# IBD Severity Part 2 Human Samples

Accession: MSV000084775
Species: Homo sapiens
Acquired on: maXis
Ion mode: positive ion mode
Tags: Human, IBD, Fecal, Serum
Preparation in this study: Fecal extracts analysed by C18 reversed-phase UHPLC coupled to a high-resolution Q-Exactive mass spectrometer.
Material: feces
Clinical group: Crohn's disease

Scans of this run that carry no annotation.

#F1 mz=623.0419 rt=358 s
540.0069;999, 477.9900;353, 558.0193;311, 475.9944;220, 393.9698;173, 455.9884;169, 415.9736;137, 413.9772;136, 331.9544;108, 541.0089;82, 351.9617;77, 457.9810;76, 289.9462;62, 478.9867;45, 395.9675;45

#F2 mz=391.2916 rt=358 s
145.1029;999, 309.2577;750, 199.1494;338, 355.2638;338, 310.2639;306, 149.1335;246, 337.2526;234, 81.0716;234, 213.1649;205, 215.1803;203, 187.1493;196, 107.0872;194, 201.1634;177, 133.1019;172, 121.1015;151, 147.1182;144, 119.0867;138, 319.2411;133

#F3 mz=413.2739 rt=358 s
413.2688;999, 131.0863;63, 119.0859;61, 159.1165;60, 213.1641;60, 199.1494;59, 185.1335;58, 145.1018;58, 161.1326;58, 165.1013;50, 331.2159;48

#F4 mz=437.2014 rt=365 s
109.1005;999, 93.0713;905, 123.1178;756, 371.2061;700, 121.1005;681, 99.9884;579, 380.3259;579, 220.9522;532

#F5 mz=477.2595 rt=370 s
449.2585;999, 431.2477;520, 432.2520;332, 450.2613;247, 413.2405;229, 467.2718;161, 395.2231;112, 411.2423;45, 433.2439;43, 93.0711;38, 281.0907;38, 413.2971;36, 121.1020;34, 133.0713;31, 435.2407;30, 434.0405;29

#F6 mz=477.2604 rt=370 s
449.2590;999, 431.2490;745, 413.2383;396, 450.2607;363, 395.2270;249, 432.2513;230, 467.2664;184, 414.2407;93, 468.2766;57, 165.0944;56, 433.2495;53, 396.2299;53, 451.2715;51, 357.2816;36, 155.0910;35, 415.2382;32, 203.1076;26, 189.1382;24

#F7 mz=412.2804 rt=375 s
357.2802;999, 358.2809;269, 339.2679;111, 195.1390;90, 215.1814;68, 261.1869;62, 175.1487;61, 161.1344;60, 395.2298;59, 135.1177;46, 133.1035;45, 243.2110;42, 221.1568;40, 229.1964;40, 163.1470;37, 207.1392;31, 181.1223;30, 275.1989;30

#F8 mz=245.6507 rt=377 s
124.0874;999, 107.0866;614, 95.0869;551, 93.0712;548, 105.0711;543, 91.0556;485, 81.0707;436, 109.1022;344, 130.0471;323, 119.0874;308, 67.0553;284, 145.1006;263, 147.1173;255, 121.1028;245, 133.1023;239, 79.0566;236, 131.0863;219, 170.0801;190

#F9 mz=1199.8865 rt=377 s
807.5742;999, 415.2831;755, 808.5795;505, 416.2851;178, 809.5804;147, 433.2910;126, 434.2985;47, 417.2919;34, 810.5853;27, 357.2831;19, 608.9199;19, 608.4194;10

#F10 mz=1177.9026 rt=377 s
785.5920;999, 357.2799;878, 786.5951;522, 375.2910;364, 358.2817;240, 787.6018;141, 376.2925;112, 767.5789;97, 393.3000;70, 768.5869;60, 359.2878;51, 788.6036;45, 339.2669;27, 749.5657;17, 377.2961;16, 785.5025;12, 394.3055;11

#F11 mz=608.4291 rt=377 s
357.2797;999, 358.2845;290, 412.2724;126, 421.2792;102, 449.2607;76, 467.2695;70, 339.2691;62, 412.7790;59, 359.2890;54, 599.4173;51, 599.9185;45, 403.2672;34, 468.2767;34, 195.1449;32, 375.2925;32, 450.2722;29, 590.4122;25, 413.2778;23

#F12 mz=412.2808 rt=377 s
357.2803;999, 358.2810;252, 339.2701;79, 261.1893;76, 397.3124;74, 359.2872;62, 395.2295;59, 161.1341;59, 135.1182;59, 247.1721;58, 201.1675;57, 215.1793;57, 275.2009;56, 340.2729;45, 263.2032;42, 321.2604;41, 195.1322;38, 175.1513;37

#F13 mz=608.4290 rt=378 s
357.2790;999, 358.2870;221, 412.2764;118, 403.2649;116, 413.2809;68, 412.7782;56, 599.4132;54, 605.3531;35, 449.2638;34, 579.2254;33, 441.7586;33, 195.1418;32, 403.7655;30, 562.6821;30, 359.2786;29, 548.2321;29

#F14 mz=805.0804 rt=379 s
415.2821;999, 416.2841;233, 413.2674;127, 433.2953;125, 434.2985;66, 414.2664;35, 417.2928;33, 435.3102;24, 632.2547;21, 608.4322;21, 622.0144;20

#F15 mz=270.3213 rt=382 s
186.2222;999, 102.1304;146, 187.2231;87, 86.1037;54, 85.1027;51, 184.2034;50, 114.1277;45, 103.1335;42, 114.9184;42

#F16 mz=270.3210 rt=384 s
186.2229;999, 102.1286;257, 187.2306;123, 184.2066;115, 100.1128;88, 185.2101;47, 158.9276;45, 188.9178;42, 153.0235;35, 84.9625;34, 201.0202;34

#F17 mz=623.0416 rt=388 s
540.0067;999, 477.9891;332, 558.0179;281, 393.9709;247, 475.9949;184, 455.9888;158, 541.0087;120, 413.9760;105, 415.9735;96, 351.9586;75, 331.9548;58, 457.9842;50, 289.9470;41, 559.0179;40, 478.9789;37

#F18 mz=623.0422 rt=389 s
540.0056;999, 477.9901;439, 558.0142;392, 393.9719;237, 475.9940;190, 413.9795;158, 455.9863;157, 415.9732;142, 541.0110;132, 331.9544;92, 478.9944;63, 351.9642;59, 395.9647;58, 353.9575;55, 290.9306;53, 457.9811;51, 559.0186;45, 269.9373;44

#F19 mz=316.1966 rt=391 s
135.0448;999, 136.0477;146, 84.9608;143, 112.0767;113, 79.0559;64, 107.0484;61, 95.0865;53, 123.1172;52, 213.0905;50, 109.1023;39, 159.0788;38, 97.1035;37, 119.0862;37, 226.1661;37, 86.0990;36, 105.0708;36

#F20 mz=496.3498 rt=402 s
184.0743;999, 104.1079;495, 124.9998;125, 86.0959;88, 313.2780;79, 478.3302;68, 185.0744;38, 258.1107;34, 60.0809;30, 165.0964;27, 270.0060;24

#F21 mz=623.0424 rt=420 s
540.0049;999, 477.9906;325, 558.0209;292, 393.9722;210, 475.9947;169, 455.9877;161, 415.9722;132, 413.9779;108, 331.9565;89, 541.0101;68, 351.9616;61, 289.9432;55, 559.0190;52, 353.9574;50

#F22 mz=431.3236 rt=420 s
271.2060;999, 253.1976;938, 157.1014;242, 254.1991;198, 107.0861;190, 197.1314;175, 255.2134;169, 225.1647;149, 173.1343;145, 273.2213;144, 272.2091;133, 135.1165;129, 147.1182;125, 175.1123;120, 133.1023;118, 159.1189;114, 121.1015;102, 131.0878;97

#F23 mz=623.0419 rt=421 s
540.0068;999, 477.9915;390, 558.0173;308, 393.9717;197, 475.9947;178, 455.9894;154, 331.9556;126, 541.0070;117, 415.9745;95, 413.9811;69, 457.9827;57, 289.9456;53, 395.9681;50, 351.9626;48, 125.9932;44

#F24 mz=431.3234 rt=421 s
253.1966;999, 271.2054;837, 157.1015;418, 159.1167;181, 255.2087;170, 272.2064;164, 121.1018;159, 109.0997;128, 254.2025;124, 113.0603;120, 147.1179;85, 355.2622;79, 171.1169;78, 175.1157;75, 414.3041;75, 95.0850;72, 143.0841;70, 413.3022;70

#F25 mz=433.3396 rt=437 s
273.2225;999, 255.2121;836, 147.1175;390, 161.1336;197, 121.1023;195, 173.1313;172, 256.2167;115, 85.0665;100, 274.2255;96, 271.2099;91, 159.1185;74, 135.1183;63, 272.2121;62, 415.2490;56, 95.0860;51, 105.0695;50, 145.1027;50, 191.1120;47

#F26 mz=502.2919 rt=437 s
451.2722;999, 433.2611;662, 415.2527;545, 452.2796;305, 397.2418;223, 434.2657;184, 416.2527;165, 453.2818;73, 417.2551;54, 469.2822;52, 398.2427;46, 135.1174;28, 435.2805;27, 451.2097;22, 399.2437;18

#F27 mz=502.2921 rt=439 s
451.2737;999, 433.2641;626, 415.2542;392, 452.2765;237, 397.2417;229, 434.2680;158, 416.2521;118, 398.2436;72, 453.2790;65, 455.2657;48, 435.2701;40, 417.2589;33, 469.2779;21, 433.2155;20, 437.2549;20, 499.3769;19, 419.2391;15, 80.0508;14

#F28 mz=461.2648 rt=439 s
433.2639;999, 451.2747;878, 415.2540;754, 397.2410;464, 452.2747;312, 398.2432;218, 434.2668;157, 416.2609;147, 453.2744;114, 121.0680;69, 273.1263;58, 84.9593;52, 160.9496;49, 111.0507;49, 419.2401;49, 153.0284;48, 330.2456;47

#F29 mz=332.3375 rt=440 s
91.0550;999, 240.2697;371, 332.3330;109, 254.0690;67, 92.0544;56, 58.0658;49

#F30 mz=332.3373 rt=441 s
91.0552;999, 240.2700;424, 92.0584;70, 241.2736;53, 65.0387;27, 195.1158;16, 238.8782;16
